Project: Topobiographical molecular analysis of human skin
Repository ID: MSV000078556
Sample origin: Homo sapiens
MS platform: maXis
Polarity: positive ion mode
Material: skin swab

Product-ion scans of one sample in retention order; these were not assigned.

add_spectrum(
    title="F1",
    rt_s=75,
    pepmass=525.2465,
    MZ=[165.142,171.024,225.109,271.981,286.071,300.141,321.110,322.102,337.100,347.132,365.135,366.138,367.069,517.251],
    abundance=[8,9,9,8,8,8,9,8,11,8,100,22,8,8]
)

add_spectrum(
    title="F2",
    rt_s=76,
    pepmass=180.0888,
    MZ=[97.968,105.030,107.087,123.038,143.105,144.104,145.015,156.049,159.969,161.092,170.082,171.088,172.089,178.094],
    abundance=[18,19,19,19,100,21,19,18,23,19,21,23,19,45]
)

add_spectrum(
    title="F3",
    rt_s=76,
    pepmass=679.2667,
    MZ=[125.100,144.974,204.952,210.015,221.162,262.946,271.932,337.104,338.106,339.100,365.133,366.138,383.086,439.126],
    abundance=[6,5,5,7,6,5,5,81,20,7,100,37,16,6]
)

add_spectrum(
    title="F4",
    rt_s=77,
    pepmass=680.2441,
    MZ=[147.059,191.011,243.099,261.140,337.101,338.109,339.100,365.134,366.138,369.112,432.072,445.083,460.114,588.133],
    abundance=[5,5,6,4,79,11,8,100,37,5,6,5,5,5]
)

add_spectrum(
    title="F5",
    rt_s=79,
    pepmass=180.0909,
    MZ=[118.040,123.041,125.098,143.105,146.032,154.119,157.972,159.048,159.085,162.081,163.072,171.084,178.092,180.088],
    abundance=[39,22,25,74,22,21,37,24,24,25,35,24,100,34]
)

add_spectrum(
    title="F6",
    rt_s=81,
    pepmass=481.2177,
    MZ=[133.059,144.118,163.068,178.996,181.079,183.097,185.106,215.204,251.165,259.075,321.110,322.112,332.111,432.051],
    abundance=[8,8,8,7,12,100,9,8,8,9,33,25,8,9]
)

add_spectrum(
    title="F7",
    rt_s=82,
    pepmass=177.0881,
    MZ=[105.033,106.037,118.044,123.042,125.056,125.093,137.035,141.089,142.097,143.106,155.069,157.979,165.048,177.089],
    abundance=[66,16,10,18,9,9,10,41,14,22,10,10,10,100]
)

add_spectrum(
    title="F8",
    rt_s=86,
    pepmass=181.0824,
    MZ=[97.967,105.034,113.963,123.042,131.051,136.076,141.958,144.061,147.066,165.086,171.083,179.066,179.104,181.082],
    abundance=[39,32,50,23,22,22,37,22,26,34,72,35,22,100]
)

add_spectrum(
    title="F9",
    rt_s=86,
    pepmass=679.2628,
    MZ=[125.098,151.040,183.099,205.131,337.102,338.103,365.133,365.201,366.137,368.145,371.183,486.163,519.048,531.304],
    abundance=[6,8,9,6,49,17,100,9,28,9,8,7,7,7]
)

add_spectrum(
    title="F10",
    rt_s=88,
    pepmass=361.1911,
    MZ=[105.032,106.035,125.023,155.067,155.093,163.073,164.078,199.060,283.083,321.108],
    abundance=[31,12,7,6,4,100,15,6,5,5]
)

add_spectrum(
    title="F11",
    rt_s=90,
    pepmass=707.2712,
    MZ=[144.833,213.960,251.042,283.029,283.096,286.963,294.031,338.105,365.133,366.139,367.143,446.136,537.112,691.625],
    abundance=[6,7,8,7,6,12,6,6,100,24,7,7,7,6]
)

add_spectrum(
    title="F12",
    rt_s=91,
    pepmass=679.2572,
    MZ=[217.073,239.972,327.105,337.102,338.110,365.134,365.186,366.136,367.140,372.103,397.135,469.084,545.081,580.272],
    abundance=[7,5,5,84,19,100,5,17,14,7,6,7,6,6]
)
